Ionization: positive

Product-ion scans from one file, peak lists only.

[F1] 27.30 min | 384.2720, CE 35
Mass,Rel. Int.
184.0725,11.4
217.1039,6.0
247.2412,8.3
262.2522,6.2
271.1537,7.7
327.0779,11.4
328.0810,45.4
367.1957,16.9
375.2669,100.0
375.7685,42.7

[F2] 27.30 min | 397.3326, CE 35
Mass,Rel. Int.
184.0732,100.0
185.0767,4.2
262.2528,31.5
263.2562,5.4
264.2689,4.6
271.1539,6.5
348.2779,3.1
355.2852,4.3
362.2933,5.1
369.3010,4.6

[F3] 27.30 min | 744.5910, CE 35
Mass,Rel. Int.
482.3598,10.6
561.5237,2.5
602.5224,12.4
603.5337,100.0
604.5372,22.1
619.4694,9.2
620.4724,74.6
621.4780,13.1
684.5002,3.0
685.5044,2.6

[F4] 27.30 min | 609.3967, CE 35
Mass,Rel. Int.
243.1195,2.9
285.0088,3.0
331.1719,4.4
355.0692,22.8
469.2401,8.3
509.2715,10.9
551.2079,2.1
552.3311,2.3
565.3325,2.1
609.3977,100.0

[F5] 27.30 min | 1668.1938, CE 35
Mass,Rel. Int.
834.6013,100.0
835.6042,92.2
836.6089,7.5
848.6163,11.4
849.6198,11.4
1017.6692,3.1
1018.6685,3.4
1610.1252,4.9

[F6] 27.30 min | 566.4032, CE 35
Mass,Rel. Int.
362.2592,5.2
371.2649,100.0
371.7654,37.3
372.2667,5.6
391.7778,11.5
454.2779,40.1
454.7791,18.7
510.3407,74.3
510.8417,43.0
511.3427,8.7

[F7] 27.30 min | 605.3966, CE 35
Mass,Rel. Int.
410.2575,25.6
410.7592,11.5
483.1326,11.2
493.2712,68.6
493.7726,34.9
549.3340,100.0
549.8352,67.8
550.3364,15.6
595.2579,57.8
596.2612,17.6

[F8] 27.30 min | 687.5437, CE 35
Mass,Rel. Int.
503.3060,31.5
506.3602,47.4
526.3291,33.9
545.3022,30.3
547.4716,25.1
564.4745,26.4
627.4922,32.6
629.1952,60.3
669.5332,100.0
670.5373,26.9

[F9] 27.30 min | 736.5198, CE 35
Mass,Rel. Int.
261.2193,3.8
305.2457,17.3
349.2720,8.7
579.3363,12.0
611.4989,7.4
612.5036,9.3
612.5666,3.9
675.4674,5.7
719.4940,100.0
720.4978,19.9

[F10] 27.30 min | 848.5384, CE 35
Mass,Rel. Int.
705.4779,6.8
780.5508,100.0
781.5543,15.6
788.4730,2.3
789.4726,2.2
831.6188,4.1

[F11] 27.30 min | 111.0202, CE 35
Mass,Rel. Int.
68.0494,2.0
69.0698,1.4
78.9990,5.5
82.0650,2.2
83.0491,3.6
88.0043,7.9
97.0095,7.1
100.0123,14.4
109.0192,5.4
111.0203,100.0

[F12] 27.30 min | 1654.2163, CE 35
Mass,Rel. Int.
808.5833,9.4
813.6202,10.3
814.6245,8.9
819.6088,12.5
820.6238,100.0
821.6277,13.5
834.5997,91.4
835.6024,21.3
840.6376,10.2
1654.2252,19.5

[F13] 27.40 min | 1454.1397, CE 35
Mass,Rel. Int.
542.4909,22.1
568.5068,27.6
666.4835,36.8
692.4992,38.5
693.5027,5.6
725.5572,93.6
726.5605,17.8
751.5726,100.0
752.5777,20.0
804.5519,5.8

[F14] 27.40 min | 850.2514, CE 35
Mass,Rel. Int.
355.0697,100.0
371.1011,23.2
429.0887,26.4
445.1197,24.1
503.1073,19.4
790.5051,42.0
790.5745,20.5
791.5163,59.0
815.2140,16.7
832.5814,16.6

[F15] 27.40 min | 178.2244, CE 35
Mass,Rel. Int.
97.0395,2.7
136.0750,2.6
137.0821,100.0
137.9641,21.7
138.0660,4.8
150.0912,3.2
151.0865,2.3
155.9747,34.6
161.0821,4.6
161.1324,4.5

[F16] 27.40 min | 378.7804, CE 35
Mass,Rel. Int.
184.0733,100.0
185.0768,4.3
317.2473,18.7
318.2507,3.6
336.7334,3.5
343.7411,41.8
344.2428,15.1
350.7489,40.4
351.2507,15.0
357.7568,3.9

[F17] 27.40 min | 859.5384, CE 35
Mass,Rel. Int.
502.3278,0.6
507.2763,0.8
595.3287,1.4
611.3242,0.6
773.4284,5.9
787.4443,0.6
799.5222,0.9
800.5252,1.1
859.5379,100.0

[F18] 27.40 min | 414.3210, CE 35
Mass,Rel. Int.
271.1537,18.4
272.1568,2.4
344.9759,19.5
373.1881,4.2
391.1993,6.8
397.2948,100.0
398.2983,19.0

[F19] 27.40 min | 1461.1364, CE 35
Mass,Rel. Int.
685.5641,2.6
703.5749,52.2
704.5781,12.3
717.5899,2.4
758.5695,100.0
759.5728,20.8
772.5851,8.4
773.5896,2.1
941.6353,82.5
942.6385,29.1

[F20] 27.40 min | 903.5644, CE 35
Mass,Rel. Int.
639.3544,1.0
817.4545,4.3
834.5959,0.9
835.5994,0.8
903.5641,100.0

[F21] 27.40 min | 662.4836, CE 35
Mass,Rel. Int.
247.2055,9.7
291.2317,37.7
292.2353,8.3
335.2578,20.1
491.2846,23.3
529.3724,5.4
535.3108,6.9
573.3990,8.1
617.4251,100.0
618.4285,20.7

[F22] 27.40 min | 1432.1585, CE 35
Mass,Rel. Int.
685.5648,3.5
703.5751,100.0
704.5786,21.3
711.5797,4.1
729.5908,100.0
730.5948,24.0
886.6411,52.1
887.6445,17.1
912.6567,53.0
913.6641,20.1

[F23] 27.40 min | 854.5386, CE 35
Mass,Rel. Int.
537.3425,36.8
550.3506,30.1
648.4239,25.4
650.4391,100.0
671.5007,37.5
692.4496,32.1
738.4555,48.9
795.4919,52.4
835.6031,51.1
836.6111,30.8

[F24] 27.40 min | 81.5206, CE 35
Mass,Rel. Int.
54.0338,4.8
56.9648,26.4
70.0127,45.9
79.0179,100.0

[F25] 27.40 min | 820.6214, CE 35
Mass,Rel. Int.
506.3605,2.9
526.3298,5.0
637.4794,29.9
638.4826,7.5
675.4842,3.1
697.5020,3.0
761.4726,100.0
762.4763,25.3
801.5840,4.5
810.6025,2.7

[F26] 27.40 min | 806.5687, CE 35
Mass,Rel. Int.
478.3277,25.3
504.3432,60.3
506.3583,26.6
622.4860,37.9
623.4969,45.1
662.4549,30.1
664.4418,24.2
746.4779,71.1
747.4868,78.7
748.5604,100.0

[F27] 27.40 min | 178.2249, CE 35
Mass,Rel. Int.
89.0592,10.0
119.0850,8.2
121.1009,8.6
122.0961,7.6
136.0753,8.0
137.0820,56.4
137.9639,67.4
150.0910,9.2
155.9745,100.0
161.1324,17.8

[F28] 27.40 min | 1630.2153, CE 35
Mass,Rel. Int.
796.6222,100.0
797.6255,90.1
812.6147,15.6
818.6062,14.8
819.6109,16.3
820.6236,20.5
834.6003,87.5
835.6040,80.3
848.6173,10.6
849.6205,12.1

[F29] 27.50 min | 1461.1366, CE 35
Mass,Rel. Int.
703.5751,54.7
704.5784,47.2
758.5697,100.0
759.5728,92.8
760.5785,12.9
772.5855,7.2
773.5886,7.5
941.6356,66.3
942.6387,91.7
943.6446,24.1

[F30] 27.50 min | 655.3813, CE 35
Mass,Rel. Int.
311.2926,56.3
312.2961,13.3
514.2694,12.3
529.3723,100.0
554.3005,23.3
611.3458,10.4
624.6037,10.4
637.3926,15.7
637.4857,29.5
638.4906,19.3

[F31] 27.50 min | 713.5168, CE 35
Mass,Rel. Int.
513.3388,3.5
573.4860,0.7
641.3498,0.7
713.5163,100.0

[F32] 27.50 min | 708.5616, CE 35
Mass,Rel. Int.
227.1992,100.0
228.2026,7.4
691.4623,8.9
692.4659,2.5

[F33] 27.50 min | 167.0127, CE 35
Mass,Rel. Int.
84.9597,31.5
115.9641,15.9
120.0808,38.6
124.0869,18.5
125.0710,11.7
125.0822,37.2
125.9862,100.0
143.9968,37.9
149.0233,8.4
167.0127,13.5

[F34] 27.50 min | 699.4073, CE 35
Mass,Rel. Int.
311.2923,73.5
312.2958,17.7
364.2593,18.5
573.3984,82.8
598.3270,20.8
639.4542,100.0
640.4582,31.9
681.5138,30.0
682.5171,22.2
699.4053,99.7

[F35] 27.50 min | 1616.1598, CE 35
Mass,Rel. Int.
782.5687,71.8
783.5715,11.6
806.5692,45.1
807.5724,18.3
808.5845,100.0
809.5879,25.2
810.5995,40.1
822.6002,11.3
834.6004,83.8
835.6041,16.2

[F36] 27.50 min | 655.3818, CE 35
Mass,Rel. Int.
311.2941,95.6
312.2975,18.1
401.2661,12.1
463.3022,49.3
529.3725,100.0
543.2683,98.8
554.3026,30.6
637.4870,55.9
638.4917,24.2
655.3812,71.1

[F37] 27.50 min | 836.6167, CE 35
Mass,Rel. Int.
565.3731,23.2
652.5281,46.7
678.4702,37.5
776.5189,94.7
776.5862,100.0
777.4513,92.2
777.5236,35.2
777.5902,32.8
778.4526,29.4
818.6078,45.3

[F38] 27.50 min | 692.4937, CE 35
Mass,Rel. Int.
305.2459,12.0
309.1892,2.4
349.2721,6.1
535.3101,11.1
568.5053,100.0
569.5083,20.2
587.4146,2.9
631.4410,4.2
675.4678,84.1
676.4716,16.4

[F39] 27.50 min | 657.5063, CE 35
Mass,Rel. Int.
227.2004,11.0
319.2243,19.3
375.2502,15.9
459.2797,22.9
485.3467,6.2
517.3858,13.8
557.4170,8.2
639.4967,18.8
641.4454,9.3
657.5055,100.0

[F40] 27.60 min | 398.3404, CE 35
Mass,Rel. Int.
184.0733,100.0
185.0767,4.8
262.2528,23.5
263.2563,5.0
264.2685,25.4
319.1941,11.2
337.2049,7.4
363.3016,3.8
368.3888,6.9
381.3152,3.2

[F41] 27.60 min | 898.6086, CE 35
Mass,Rel. Int.
291.2316,28.2
317.2471,5.8
325.0007,9.3
335.2575,12.2
353.2164,6.9
397.2427,6.5
755.4406,8.8
837.5577,5.6
881.5824,100.0
882.5851,18.7

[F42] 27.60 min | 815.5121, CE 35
Mass,Rel. Int.
463.2504,0.8
551.3034,1.8
567.2984,0.6
689.3715,0.7
729.4023,7.1
743.4186,0.7
815.5118,100.0

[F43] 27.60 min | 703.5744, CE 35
Mass,Rel. Int.
227.1983,31.1
503.3046,100.0
504.3079,51.9
559.3824,32.3
560.3863,26.3
573.3992,20.8
574.4024,19.2
661.4505,27.1
685.5689,71.7
686.4707,12.6

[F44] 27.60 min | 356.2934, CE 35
Mass,Rel. Int.
184.0732,100.0
185.0767,4.4
262.2528,39.6
263.2561,6.9
264.2687,8.0
284.2946,9.0
286.0096,4.0
297.2786,3.4
311.2943,6.5
328.2620,4.5

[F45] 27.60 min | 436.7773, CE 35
Mass,Rel. Int.
367.1944,100.0
368.1973,20.4
369.2089,10.8

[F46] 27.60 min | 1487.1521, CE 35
Mass,Rel. Int.
711.5806,2.8
729.5910,57.0
730.5950,13.8
743.6067,2.4
758.5697,100.0
759.5728,19.1
772.5851,8.6
773.5891,2.0
941.6356,83.8
942.6386,28.9

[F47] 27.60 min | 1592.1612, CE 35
Mass,Rel. Int.
758.5696,68.3
759.5725,10.6
772.5851,8.5
780.5523,14.6
782.5687,11.2
806.5702,4.3
810.6002,10.9
834.6004,100.0
835.6035,17.2
848.6162,10.4

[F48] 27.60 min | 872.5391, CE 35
Mass,Rel. Int.
804.5510,100.0
805.5540,23.5

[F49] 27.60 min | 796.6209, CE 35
Mass,Rel. Int.
502.3273,3.3
613.4580,7.4
614.4601,2.0
673.5154,4.6
736.5584,6.4
737.4494,100.0
737.5567,2.0
738.4530,28.0

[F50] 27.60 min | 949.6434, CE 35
Mass,Rel. Int.
948.5946,1.3
949.6431,100.0

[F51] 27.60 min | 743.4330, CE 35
Mass,Rel. Int.
311.2938,22.8
367.1935,7.4
599.5023,8.6
600.5057,19.5
601.5097,100.0
602.5122,23.7
617.4261,18.9
642.3516,6.2
657.3230,8.1
683.4614,7.0

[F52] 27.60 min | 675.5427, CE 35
Mass,Rel. Int.
291.2302,16.4
305.2456,27.0
478.3274,26.5
530.3748,23.7
531.3780,48.9
535.3108,28.2
547.3176,19.2
657.5305,100.0
658.5323,22.5
659.4324,35.9

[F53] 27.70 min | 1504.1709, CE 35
Mass,Rel. Int.
746.6078,100.0
747.6115,91.3
758.5697,97.5
759.5728,86.6
760.5720,25.5
772.5856,16.1
773.5883,15.1
780.5507,11.3
941.6351,9.7
942.6381,11.2

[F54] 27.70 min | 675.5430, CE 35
Mass,Rel. Int.
502.3280,31.1
504.3415,17.8
506.3588,28.4
531.3787,15.1
534.3087,25.3
535.3129,18.0
567.3192,17.5
657.5317,100.0
658.5344,20.8
659.4337,14.7

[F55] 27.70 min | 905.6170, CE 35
Mass,Rel. Int.
705.4393,1.2
733.4716,1.2
905.6176,100.0

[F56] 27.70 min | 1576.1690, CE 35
Mass,Rel. Int.
758.5698,49.2
759.5743,9.4
772.5853,8.2
782.5657,4.0
808.5841,6.3
818.6063,100.0
819.6096,20.4
832.6229,8.8
1517.0947,4.2
1538.1123,6.8

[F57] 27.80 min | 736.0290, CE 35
Mass,Rel. Int.
474.4669,17.5
478.3288,95.9
479.3320,25.0
492.4771,30.2
502.3287,100.0
503.3318,28.3
575.5028,75.3
576.5063,31.5
607.9097,33.3
608.4108,25.7

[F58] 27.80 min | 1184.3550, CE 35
Mass,Rel. Int.
478.3294,76.4
504.3451,100.0
506.3603,41.3
526.3294,38.4
779.5590,44.3
780.0607,56.8
804.5666,66.3
805.0685,97.9
805.5875,63.5
1056.7375,46.1

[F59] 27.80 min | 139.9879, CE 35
Mass,Rel. Int.
98.0713,3.1
98.9611,2.7
116.9720,100.0
122.0714,5.7
139.9880,72.1

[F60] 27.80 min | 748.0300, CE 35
Mass,Rel. Int.
448.7812,12.7
492.4767,16.1
502.3287,100.0
503.3316,23.5
599.5031,42.7
600.5064,15.8
607.9096,83.0
608.4108,55.4
608.9124,15.2
623.4918,13.4
